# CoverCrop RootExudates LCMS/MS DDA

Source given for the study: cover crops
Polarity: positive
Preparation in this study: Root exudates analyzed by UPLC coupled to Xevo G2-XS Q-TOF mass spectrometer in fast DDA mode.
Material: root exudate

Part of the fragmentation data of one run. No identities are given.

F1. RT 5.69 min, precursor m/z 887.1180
| peak_mz | RA |
| :-: | :-: |
| 390.106 | 1 |
| 418.840 | 2 |
| 575.221 | 1 |
| 664.013 | 2 |
| 675.118 | 2 |
| 776.083 | 1 |
| 807.746 | 1 |
| 825.374 | 1 |
| 846.253 | 2 |
| 887.115 | 100 |

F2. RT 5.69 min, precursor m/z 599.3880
| peak_mz | RA |
| :-: | :-: |
| 87.051 | 49 |
| 107.967 | 64 |
| 209.053 | 76 |
| 213.165 | 52 |
| 365.221 | 63 |
| 387.313 | 54 |
| 506.860 | 58 |
| 577.167 | 45 |
| 589.946 | 69 |
| 590.806 | 100 |

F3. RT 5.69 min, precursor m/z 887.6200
| peak_mz | RA |
| :-: | :-: |
| 120.083 | 1 |
| 465.020 | 2 |
| 489.293 | 2 |
| 703.487 | 1 |
| 809.128 | 1 |
| 823.571 | 1 |
| 839.304 | 1 |
| 855.525 | 1 |
| 884.498 | 1 |
| 887.614 | 100 |

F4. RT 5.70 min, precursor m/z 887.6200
| peak_mz | RA |
| :-: | :-: |
| 459.185 | 1 |
| 470.209 | 1 |
| 599.259 | 1 |
| 687.582 | 2 |
| 736.841 | 1 |
| 795.764 | 4 |
| 805.916 | 1 |
| 832.767 | 3 |
| 864.772 | 3 |
| 887.616 | 100 |

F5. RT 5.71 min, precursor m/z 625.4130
| peak_mz | RA |
| :-: | :-: |
| 108.085 | 79 |
| 110.056 | 47 |
| 112.121 | 72 |
| 307.137 | 63 |
| 368.305 | 53 |
| 381.743 | 72 |
| 485.116 | 78 |
| 589.364 | 99 |
| 616.471 | 50 |
| 616.971 | 100 |

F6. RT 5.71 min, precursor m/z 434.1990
| peak_mz | RA |
| :-: | :-: |
| 114.092 | 100 |
| 184.118 | 34 |
| 207.076 | 40 |
| 233.160 | 44 |
| 266.714 | 91 |
| 268.213 | 42 |
| 294.207 | 34 |
| 339.291 | 71 |
| 348.089 | 59 |
| 413.187 | 38 |

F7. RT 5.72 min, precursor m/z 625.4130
| peak_mz | RA |
| :-: | :-: |
| 123.089 | 69 |
| 323.215 | 48 |
| 515.341 | 85 |
| 524.847 | 47 |
| 540.739 | 42 |
| 568.410 | 100 |
| 569.411 | 43 |
| 569.434 | 75 |
| 582.285 | 40 |
| 617.896 | 53 |

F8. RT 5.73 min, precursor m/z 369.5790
| peak_mz | RA |
| :-: | :-: |
| 112.114 | 23 |
| 114.091 | 100 |
| 114.097 | 44 |
| 156.121 | 17 |
| 172.108 | 15 |
| 193.033 | 14 |
| 196.169 | 17 |
| 227.178 | 29 |
| 289.154 | 13 |
| 297.063 | 18 |

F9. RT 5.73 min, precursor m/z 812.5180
| peak_mz | RA |
| :-: | :-: |
| 89.060 | 15 |
| 133.086 | 54 |
| 133.099 | 18 |
| 177.116 | 38 |
| 231.162 | 15 |
| 275.187 | 13 |
| 795.488 | 100 |
| 795.516 | 59 |
| 796.508 | 54 |
| 812.512 | 51 |

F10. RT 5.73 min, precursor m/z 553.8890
| peak_mz | RA |
| :-: | :-: |
| 114.091 | 69 |
| 228.157 | 43 |
| 228.178 | 39 |
| 341.232 | 38 |
| 341.243 | 100 |
| 425.328 | 40 |
| 444.854 | 94 |
| 481.372 | 36 |
| 551.940 | 39 |
| 553.887 | 37 |

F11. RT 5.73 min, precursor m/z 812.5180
| peak_mz | RA |
| :-: | :-: |
| 81.077 | 12 |
| 133.088 | 53 |
| 163.081 | 8 |
| 177.114 | 25 |
| 469.302 | 11 |
| 795.487 | 100 |
| 795.517 | 32 |
| 796.510 | 19 |
| 796.531 | 16 |
| 812.523 | 56 |

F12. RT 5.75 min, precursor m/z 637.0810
| peak_mz | RA |
| :-: | :-: |
| 368.803 | 52 |
| 395.681 | 85 |
| 411.308 | 100 |
| 529.885 | 87 |
| 555.873 | 70 |
| 574.385 | 83 |
| 579.668 | 60 |
| 587.904 | 60 |
| 588.903 | 67 |
| 594.213 | 68 |

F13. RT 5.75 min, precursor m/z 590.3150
| peak_mz | RA |
| :-: | :-: |
| 221.151 | 13 |
| 286.085 | 13 |
| 382.141 | 15 |
| 427.310 | 14 |
| 452.291 | 19 |
| 481.248 | 11 |
| 504.105 | 12 |
| 513.833 | 25 |
| 580.638 | 12 |
| 590.315 | 100 |

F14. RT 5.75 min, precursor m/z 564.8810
| peak_mz | RA |
| :-: | :-: |
| 114.090 | 93 |
| 277.111 | 36 |
| 408.286 | 63 |
| 435.820 | 41 |
| 459.191 | 62 |
| 492.363 | 91 |
| 492.871 | 100 |
| 494.276 | 37 |
| 499.860 | 58 |
| 558.404 | 36 |

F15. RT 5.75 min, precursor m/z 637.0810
| peak_mz | RA |
| :-: | :-: |
| 379.211 | 41 |
| 391.081 | 42 |
| 436.182 | 44 |
| 438.272 | 39 |
| 453.373 | 42 |
| 500.285 | 36 |
| 527.335 | 44 |
| 551.315 | 55 |
| 578.369 | 38 |
| 622.788 | 100 |

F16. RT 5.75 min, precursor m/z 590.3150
| peak_mz | RA |
| :-: | :-: |
| 89.061 | 100 |
| 482.336 | 44 |
| 499.340 | 37 |
| 516.232 | 47 |
| 525.220 | 50 |
| 567.428 | 67 |
| 575.910 | 60 |
| 576.378 | 83 |
| 581.879 | 40 |
| 584.947 | 40 |

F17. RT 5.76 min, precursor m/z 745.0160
| peak_mz | RA |
| :-: | :-: |
| 169.137 | 1 |
| 307.116 | 2 |
| 408.196 | 1 |
| 576.589 | 1 |
| 580.313 | 2 |
| 631.415 | 1 |
| 653.891 | 2 |
| 728.200 | 1 |
| 737.502 | 1 |
| 745.025 | 100 |

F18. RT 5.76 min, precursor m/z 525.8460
| peak_mz | RA |
| :-: | :-: |
| 114.096 | 100 |
| 146.087 | 52 |
| 186.112 | 49 |
| 263.128 | 55 |
| 284.215 | 48 |
| 367.227 | 48 |
| 406.193 | 93 |
| 484.811 | 100 |
| 505.223 | 51 |
| 516.355 | 58 |

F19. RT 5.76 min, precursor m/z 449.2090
| peak_mz | RA |
| :-: | :-: |
| 114.090 | 100 |
| 135.091 | 41 |
| 241.215 | 40 |
| 251.109 | 65 |
| 340.747 | 55 |
| 368.189 | 58 |
| 396.288 | 58 |
| 403.273 | 36 |
| 431.339 | 79 |
| 432.275 | 35 |

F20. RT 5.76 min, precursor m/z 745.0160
| peak_mz | RA |
| :-: | :-: |
| 425.115 | 85 |
| 478.325 | 44 |
| 497.763 | 58 |
| 540.535 | 74 |
| 575.992 | 100 |
| 618.454 | 48 |
| 627.353 | 76 |
| 687.097 | 71 |
| 704.737 | 50 |
| 707.826 | 52 |

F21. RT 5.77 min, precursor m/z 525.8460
| peak_mz | RA |
| :-: | :-: |
| 107.969 | 70 |
| 114.086 | 78 |
| 319.717 | 86 |
| 365.678 | 100 |
| 378.327 | 86 |
| 432.825 | 69 |
| 453.297 | 77 |
| 476.742 | 77 |
| 476.795 | 69 |
| 481.172 | 66 |

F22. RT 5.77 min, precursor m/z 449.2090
| peak_mz | RA |
| :-: | :-: |
| 114.092 | 100 |
| 133.105 | 51 |
| 142.125 | 43 |
| 182.158 | 41 |
| 279.103 | 45 |
| 350.145 | 53 |
| 365.749 | 58 |
| 397.319 | 41 |
| 432.224 | 88 |
| 432.312 | 43 |

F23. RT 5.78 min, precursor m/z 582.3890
| peak_mz | RA |
| :-: | :-: |
| 263.065 | 72 |
| 291.224 | 54 |
| 329.006 | 47 |
| 406.774 | 53 |
| 419.176 | 53 |
| 425.305 | 52 |
| 505.690 | 100 |
| 518.377 | 52 |
| 564.374 | 49 |
| 574.869 | 54 |

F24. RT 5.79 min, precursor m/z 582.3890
| peak_mz | RA |
| :-: | :-: |
| 114.090 | 56 |
| 364.856 | 77 |
| 436.332 | 78 |
| 457.287 | 66 |
| 480.215 | 50 |
| 524.090 | 80 |
| 544.924 | 51 |
| 559.949 | 62 |
| 560.913 | 72 |
| 571.385 | 100 |

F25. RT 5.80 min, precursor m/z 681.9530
| peak_mz | RA |
| :-: | :-: |
| 312.118 | 61 |
| 443.825 | 62 |
| 496.266 | 45 |
| 571.162 | 49 |
| 601.889 | 56 |
| 607.447 | 53 |
| 620.105 | 99 |
| 642.873 | 64 |
| 668.457 | 47 |
| 672.978 | 100 |

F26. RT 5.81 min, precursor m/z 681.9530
| peak_mz | RA |
| :-: | :-: |
| 278.963 | 85 |
| 298.269 | 74 |
| 519.295 | 93 |
| 559.130 | 77 |
| 581.392 | 65 |
| 601.725 | 51 |
| 615.169 | 64 |
| 633.108 | 57 |
| 674.502 | 100 |
| 675.788 | 89 |

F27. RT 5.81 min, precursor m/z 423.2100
| peak_mz | RA |
| :-: | :-: |
| 112.113 | 51 |
| 115.089 | 47 |
| 222.110 | 53 |
| 250.032 | 51 |
| 263.120 | 67 |
| 320.182 | 47 |
| 326.169 | 60 |
| 339.231 | 100 |
| 390.216 | 47 |
| 423.205 | 75 |

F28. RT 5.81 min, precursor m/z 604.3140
| peak_mz | RA |
| :-: | :-: |
| 217.111 | 48 |
| 253.241 | 48 |
| 320.185 | 56 |
| 331.749 | 49 |
| 438.982 | 57 |
| 523.416 | 92 |
| 527.013 | 80 |
| 531.895 | 100 |
| 544.285 | 76 |
| 559.086 | 69 |

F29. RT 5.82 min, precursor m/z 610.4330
| peak_mz | RA |
| :-: | :-: |
| 114.092 | 32 |
| 133.083 | 26 |
| 437.846 | 21 |
| 447.370 | 21 |
| 501.390 | 59 |
| 537.915 | 44 |
| 598.080 | 33 |
| 601.940 | 35 |
| 601.961 | 24 |
| 610.431 | 100 |

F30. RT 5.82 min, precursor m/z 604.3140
| peak_mz | RA |
| :-: | :-: |
| 363.145 | 58 |
| 391.310 | 47 |
| 439.783 | 100 |
| 479.275 | 47 |
| 505.855 | 58 |
| 533.912 | 42 |
| 536.764 | 55 |
| 563.927 | 48 |
